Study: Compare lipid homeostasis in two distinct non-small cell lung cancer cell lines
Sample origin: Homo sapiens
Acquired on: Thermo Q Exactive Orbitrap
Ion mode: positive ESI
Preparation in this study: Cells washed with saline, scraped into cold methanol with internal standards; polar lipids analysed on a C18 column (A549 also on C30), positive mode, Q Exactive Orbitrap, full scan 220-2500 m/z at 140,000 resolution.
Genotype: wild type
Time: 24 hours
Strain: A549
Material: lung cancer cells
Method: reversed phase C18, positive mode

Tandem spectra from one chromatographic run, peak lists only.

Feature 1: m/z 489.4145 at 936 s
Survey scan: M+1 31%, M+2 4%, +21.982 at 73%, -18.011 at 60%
54.1294 56
64.0382 63
101.4501 72
144.0536 100
176.4368 77
459.9814 82

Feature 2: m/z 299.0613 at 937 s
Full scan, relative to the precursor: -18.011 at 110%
51.9146 4
73.0466 12
91.0572 9
123.0800 5
135.0030 8
178.8955 5
227.0385 6
267.0189 11
268.9963 13
281.0508 5
283.0482 47
285.0273 100
299.0615 26

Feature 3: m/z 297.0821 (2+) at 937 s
73.0466 2
91.0572 3
225.0421 3
265.0186 2
266.9984 4
281.0502 10
283.0299 19
299.0610 100

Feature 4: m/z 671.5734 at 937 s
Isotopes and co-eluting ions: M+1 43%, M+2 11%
61.9348 20
91.9913 24
175.1497 27
177.9356 25
200.8542 24
303.2286 85
355.6664 26
383.9235 25
455.7709 24
484.7725 31
505.2942 29
505.4855 29
519.6191 25
671.5680 100

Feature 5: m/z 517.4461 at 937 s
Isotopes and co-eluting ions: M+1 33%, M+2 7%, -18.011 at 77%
50.6927 77
61.1463 73
66.6096 91
105.2119 98
107.4486 97
125.3045 93
129.8041 79
142.2663 89
145.7949 87
192.1271 84
355.5889 100

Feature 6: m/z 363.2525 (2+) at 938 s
57.0700 96
99.1168 2
103.2245 2
104.9922 2
126.3384 2
127.8314 2
144.0878 2
149.0231 100
161.1697 2
167.0338 4
169.8069 2
187.9837 2
355.1585 2
388.6383 2

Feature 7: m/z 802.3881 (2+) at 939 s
57.0700 63
67.8232 68
179.1077 78
200.4272 95
268.2240 76
622.3563 94
683.6498 92
742.3703 100
776.9567 87

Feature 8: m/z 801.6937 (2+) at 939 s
95.0854 43
125.0647 45
140.3784 42
150.9311 47
184.0740 62
215.5642 43
258.3577 46
305.0435 47
388.5158 46
470.5940 48
523.4720 49
779.5239 49
784.5919 48
801.6910 100

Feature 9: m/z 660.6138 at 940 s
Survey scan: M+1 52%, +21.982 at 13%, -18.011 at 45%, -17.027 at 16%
53.9205 3
60.0452 3
91.9986 6
107.0344 3
121.0824 4
137.0084 3
153.0033 20
155.0186 21
171.0137 100
180.1900 3
391.3053 25
467.7590 3
604.1089 3
643.5847 21

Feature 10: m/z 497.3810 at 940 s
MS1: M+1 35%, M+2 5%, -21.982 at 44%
91.0485 22
91.9098 27
97.1267 30
127.9625 30
154.0462 29
199.8355 31
304.8445 30
436.3983 35
497.3786 100

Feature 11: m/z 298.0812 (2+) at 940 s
73.0467 2
91.0571 2
226.0426 1
266.0194 2
267.9985 3
282.0511 9
283.0294 2
284.0302 21
300.0616 100

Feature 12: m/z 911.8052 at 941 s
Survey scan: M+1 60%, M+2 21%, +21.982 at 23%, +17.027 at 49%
89.0031 16
91.9920 37
184.0730 100
244.7239 22
308.9198 21
377.8136 22
493.2855 28
595.5930 23
853.8736 26
911.7999 72

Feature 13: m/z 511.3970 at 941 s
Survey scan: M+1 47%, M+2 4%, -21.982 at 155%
61.0218 43
91.9901 100
208.0036 59
277.2488 51
382.8629 56

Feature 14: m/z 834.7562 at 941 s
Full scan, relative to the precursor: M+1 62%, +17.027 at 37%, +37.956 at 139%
81.0698 73
83.0851 62
95.0851 83
205.0324 57
224.0046 67
272.1360 67
416.6576 66
563.4980 100
638.3182 72
696.5814 70
742.3402 81
793.1213 64

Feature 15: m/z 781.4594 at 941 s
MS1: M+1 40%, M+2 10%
57.0700 93
71.0855 65
81.0697 77
83.0854 62
85.1010 47
95.0852 100
97.1014 61
109.1012 64
111.1167 49
123.1162 44
139.8785 40
340.0051 68
643.5370 41
696.7749 47

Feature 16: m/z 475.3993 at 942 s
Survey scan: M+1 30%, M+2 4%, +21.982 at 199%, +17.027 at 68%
64.9773 29
67.9594 20
171.0137 100
267.0905 22
438.4813 26

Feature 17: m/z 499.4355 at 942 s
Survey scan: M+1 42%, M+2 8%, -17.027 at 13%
137.0089 3
149.1379 2
153.0031 21
155.0185 19
171.0137 100
221.1021 3
223.1170 6
239.1123 14
328.9817 2
391.2534 2
391.3036 7
475.3991 9

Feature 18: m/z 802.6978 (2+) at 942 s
74.6408 68
86.3488 84
101.5709 97
208.9311 98
334.5508 95
355.9320 100

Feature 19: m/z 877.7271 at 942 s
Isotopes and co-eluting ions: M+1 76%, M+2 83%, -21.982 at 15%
78.8841 5
180.0660 7
184.0731 100
272.1250 7
388.8427 7
407.4071 6
470.0870 7
505.5958 8
540.7557 8
619.8964 8

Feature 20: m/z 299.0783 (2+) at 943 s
73.0468 1
78.0842 1
91.0572 2
107.5657 1
114.7719 1
133.0144 1
144.2138 1
216.5421 1
227.0389 2
268.9958 3
283.0493 9
285.0270 16
301.0584 100

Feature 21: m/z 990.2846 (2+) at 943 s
167.0549 14
223.0634 14
225.0423 33
268.9776 15
285.0090 89
286.0090 16
299.0610 95
300.0613 19
355.0690 100
356.0698 29
357.0679 11
359.0275 88
360.0287 20
429.0880 15

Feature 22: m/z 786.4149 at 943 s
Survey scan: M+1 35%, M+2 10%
112.8666 89
140.9371 79
141.1385 71
184.0735 81
515.0121 77
631.0408 92
650.7650 87
771.8862 100

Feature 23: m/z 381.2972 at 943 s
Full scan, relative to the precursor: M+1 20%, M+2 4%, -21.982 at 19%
77.9894 13
214.8678 20
223.1236 17
256.1307 17
381.2946 100

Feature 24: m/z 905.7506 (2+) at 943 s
91.9973 5
111.1596 4
113.4167 5
184.0731 100
273.3300 6
356.6087 4
615.7493 5
695.9307 5

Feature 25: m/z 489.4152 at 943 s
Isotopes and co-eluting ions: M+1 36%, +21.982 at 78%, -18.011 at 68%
75.9688 75
271.8408 100
272.9441 90
379.7986 91
388.1978 99
409.1823 89

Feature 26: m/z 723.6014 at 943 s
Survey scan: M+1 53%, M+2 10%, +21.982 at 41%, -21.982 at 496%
69.9873 8
99.1256 8
149.9237 11
168.8841 10
196.0609 9
220.8917 9
228.0160 9
283.3093 10
356.1240 9
368.2084 8
539.6313 10
571.6893 11
723.6005 100

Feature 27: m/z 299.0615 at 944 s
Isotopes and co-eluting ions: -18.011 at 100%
62.9817 5
73.0467 10
80.9479 7
91.0573 12
110.0247 5
135.0024 13
141.1738 6
227.0411 11
231.0010 7
259.9911 6
268.9962 26
283.0479 43
285.0276 100
299.0623 37

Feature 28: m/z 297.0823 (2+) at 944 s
73.0468 3
91.0572 3
225.0425 3
265.0191 2
266.9989 4
281.0502 10
283.0298 20
299.0610 100

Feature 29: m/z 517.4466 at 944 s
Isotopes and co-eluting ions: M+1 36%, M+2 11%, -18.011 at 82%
73.0077 86
80.9475 92
86.0865 80
123.0414 100

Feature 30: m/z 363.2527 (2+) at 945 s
57.0700 91
58.3918 1
62.6799 2
71.0848 2
77.2624 1
99.1162 2
110.8168 2
144.5316 2
149.0231 100
153.2975 2
176.6302 2
195.5392 2
203.2480 1
351.8989 2

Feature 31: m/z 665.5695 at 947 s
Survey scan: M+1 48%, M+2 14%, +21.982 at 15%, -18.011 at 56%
91.9912 28
100.1120 68
215.9576 18
295.2441 21
352.3438 20
364.3557 29
366.3721 33
381.3841 83
383.4008 100
417.6635 20
428.9018 25
497.3449 21
647.6437 61
665.5644 73

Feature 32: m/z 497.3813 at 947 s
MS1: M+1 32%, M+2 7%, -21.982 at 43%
51.1531 24
60.6066 25
66.3653 26
69.3940 23
77.5905 25
84.6611 26
102.5652 27
243.7767 30
410.7795 38
497.3801 100

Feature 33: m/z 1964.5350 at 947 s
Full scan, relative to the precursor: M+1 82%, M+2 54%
167.0546 34
225.0425 42
239.0937 31
268.9774 28
285.0092 91
286.0086 32
299.0603 83
300.0615 35
355.0685 100
356.0689 44
357.0673 30
359.0273 95
360.0268 33
361.0252 29

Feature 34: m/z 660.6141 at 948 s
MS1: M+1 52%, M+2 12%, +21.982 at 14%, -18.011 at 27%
51.9945 2
91.9900 7
130.1024 4
137.0084 4
153.0034 21
155.0193 22
171.0137 100
283.9379 3
391.3046 40
466.6984 4
509.9514 4
595.1134 4
643.5884 25

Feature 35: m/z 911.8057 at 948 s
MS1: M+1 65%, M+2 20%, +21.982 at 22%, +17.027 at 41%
86.9178 23
184.0732 100
214.9136 30
289.9349 27
292.1340 24
322.9521 32
581.9547 31
634.2849 27
728.6680 35
911.7946 83

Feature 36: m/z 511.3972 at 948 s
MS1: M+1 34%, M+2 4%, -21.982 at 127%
50.0535 89
62.8979 77
64.0597 63
165.0811 82
199.8962 83
483.4776 100

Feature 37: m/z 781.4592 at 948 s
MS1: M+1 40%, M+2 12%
55.3855 70
70.4092 82
215.2281 89
279.9117 100
356.1899 100

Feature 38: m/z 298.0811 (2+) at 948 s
73.0467 2
91.0572 2
225.0438 1
226.0444 1
266.0189 2
267.9986 3
282.0509 9
283.0290 1
284.0304 18
300.0616 100

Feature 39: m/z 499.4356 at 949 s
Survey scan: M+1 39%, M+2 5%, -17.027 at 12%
63.9401 2
137.0084 3
153.0033 13
155.0187 19
171.0136 100
195.0781 2
221.1020 4
223.1179 5
231.7371 2
239.1128 15
391.3053 10
407.2977 2
475.3985 8

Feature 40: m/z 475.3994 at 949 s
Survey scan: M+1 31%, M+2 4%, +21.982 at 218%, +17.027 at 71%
61.0417 18
64.9775 32
91.9978 22
101.0898 18
136.9567 20
153.0031 27
171.0135 100
214.8608 23
260.9827 24
272.7885 27
356.3346 23

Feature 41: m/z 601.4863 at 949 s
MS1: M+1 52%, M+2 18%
57.0700 9
191.1342 11
197.0109 17
198.9912 15
213.0067 36
214.9854 38
229.0011 100
247.0116 13
267.0891 22
601.4826 45

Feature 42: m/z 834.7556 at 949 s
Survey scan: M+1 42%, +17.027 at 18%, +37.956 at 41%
67.0541 80
71.0855 74
81.0699 81
95.0850 63
149.8974 63
213.8396 56
227.9765 57
261.8419 61
272.1198 61
355.0998 82
563.5027 100

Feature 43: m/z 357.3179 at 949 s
61.0104 6
71.0853 3
75.0263 3
77.0052 16
79.0206 6
91.0569 5
95.0157 100
96.1174 3
105.0366 10
117.0728 5
121.0753 3
209.0778 6
296.2969 3

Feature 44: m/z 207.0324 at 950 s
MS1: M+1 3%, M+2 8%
60.0556 100
62.9932 32
64.9770 41
79.0539 36
95.0857 38
121.1010 49
123.1170 46
126.0986 40
139.1238 44
149.0955 50
207.0322 84

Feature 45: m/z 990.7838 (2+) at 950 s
167.0549 16
223.0631 18
225.0423 32
268.9766 18
285.0088 76
286.0096 19
299.0609 86
300.0609 27
355.0688 100
356.0687 30
357.0672 18
359.0269 87
360.0276 23
429.0876 17

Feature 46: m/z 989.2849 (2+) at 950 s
73.0467 52
91.0571 87
167.0553 29
223.0631 28
225.0420 34
232.8439 13
285.0113 77
299.0603 91
355.0690 97
358.9243 12
359.0279 100
429.0883 14
644.0871 15
795.9714 14

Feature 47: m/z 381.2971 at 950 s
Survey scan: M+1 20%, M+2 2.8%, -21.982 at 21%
62.9818 15
70.0771 13
88.0262 16
121.1238 14
138.0327 15
168.9189 17
170.1134 15
360.1866 16
374.3188 19
381.2926 100

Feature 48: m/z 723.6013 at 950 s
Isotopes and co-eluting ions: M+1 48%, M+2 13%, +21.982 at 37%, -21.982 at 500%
50.9157 9
201.9658 10
213.0450 13
254.7323 10
264.8152 11
398.7859 11
483.8077 13
561.1180 11
568.1143 12
581.8049 11
723.5959 100

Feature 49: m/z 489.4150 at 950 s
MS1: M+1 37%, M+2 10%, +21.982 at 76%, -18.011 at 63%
62.0165 69
162.1225 84
215.8589 71
341.6844 77
345.7682 82
351.3219 92
451.1708 100

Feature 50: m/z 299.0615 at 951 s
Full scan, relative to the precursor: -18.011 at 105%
62.9817 9
73.0467 9
78.0582 5
80.9473 5
91.0571 9
104.9836 6
135.0029 8
215.1423 5
227.0386 7
268.9958 17
281.0581 6
283.0486 41
285.0277 100
299.0619 24

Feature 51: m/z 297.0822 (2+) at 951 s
73.0467 2
91.0572 3
225.0429 2
265.0189 2
266.9980 3
281.0504 10
283.0298 20
299.0610 100

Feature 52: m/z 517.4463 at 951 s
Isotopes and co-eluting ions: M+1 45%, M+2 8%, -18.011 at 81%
102.9684 79
115.1382 86
117.9157 71
160.1463 76
213.0654 85
325.1050 82
505.4072 100

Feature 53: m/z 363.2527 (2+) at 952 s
57.0700 90
61.7981 1
71.0940 2
92.2844 1
99.1167 2
133.2032 1
136.4850 2
149.0231 100
214.4995 2
239.4772 2
376.6205 2

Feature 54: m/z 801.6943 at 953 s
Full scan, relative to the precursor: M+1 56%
57.0700 27
116.9572 32
161.1168 28
271.9887 34
371.0463 34
424.3411 28
492.3530 32
545.4515 64
764.6302 40
782.0065 38
801.6859 100

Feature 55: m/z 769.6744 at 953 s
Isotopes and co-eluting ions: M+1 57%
142.8792 18
184.0738 23
197.0113 26
213.0059 23
214.9849 39
229.0007 100
232.9968 19
247.0115 20
302.9020 17
407.8375 16
428.1473 16
604.2145 26
606.6958 22
769.6694 27

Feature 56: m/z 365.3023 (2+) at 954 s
185.0417 44
203.0521 100
365.3046 1

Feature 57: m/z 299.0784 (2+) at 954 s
62.9817 1
73.0466 2
91.0572 2
135.0027 2
139.0730 1
144.1972 1
168.4852 1
227.0392 2
267.0157 2
268.3862 1
268.9963 2
283.0474 9
285.0271 16
301.0585 100

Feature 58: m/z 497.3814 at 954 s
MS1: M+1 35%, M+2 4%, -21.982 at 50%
91.9982 76
103.1429 31
352.8146 32
372.8010 43
382.7908 45
497.3782 100

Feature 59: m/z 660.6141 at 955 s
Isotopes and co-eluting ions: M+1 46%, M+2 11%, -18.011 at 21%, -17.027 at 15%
91.9973 4
103.0224 3
153.0026 18
155.0187 18
171.0136 100
372.1200 4
391.3060 32
407.2947 5
625.5637 5
643.5883 21

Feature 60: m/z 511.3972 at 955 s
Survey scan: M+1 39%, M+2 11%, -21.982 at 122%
57.9722 73
123.0884 79
424.2003 91
491.1885 100
